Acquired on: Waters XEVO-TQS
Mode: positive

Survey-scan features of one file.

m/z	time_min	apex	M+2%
461.285	0.72	8.2e7	-
461.348	0.72	7.7e7	-
461.411	0.72	7.5e7	-
461.474	0.72	6.5e7	-
461.537	0.72	6.1e7	-
461.600	0.72	4.8e7	-
149.098	0.75	7.3e7	-
149.035	0.75	7.1e7	-
163.216	0.75	6.9e7	-
148.972	0.75	6.7e7	-
163.153	0.75	6.7e7	-
149.161	0.75	6.7e7	-
149.224	0.75	6.7e7	-
163.027	0.75	6.5e7	-
148.909	0.75	6.4e7	-
162.901	0.75	6.1e7	-
148.846	0.75	6.1e7	-
162.838	0.75	6.0e7	-
483.149	0.75	6.0e7	-
148.783	0.75	5.9e7	-
163.279	0.75	5.7e7	-
483.086	0.75	5.7e7	-
483.338	0.75	5.5e7	-
483.212	0.75	5.4e7	-
148.657	0.75	5.3e7	-
148.720	0.75	5.2e7	-
469.035	0.75	4.8e7	-
469.413	0.75	4.7e7	-
469.224	0.75	4.7e7	-
469.350	0.75	4.7e7	-
469.161	0.75	4.6e7	-
469.287	0.75	4.5e7	-
468.909	0.75	4.5e7	-
469.098	0.75	4.4e7	-
441.058	0.79	4.5e7	-
441.185	0.79	4.4e7	-
398.589	0.89	1.3e8	-
398.652	0.89	1.3e8	-
398.715	0.89	1.3e8	-
398.841	0.89	1.3e8	-
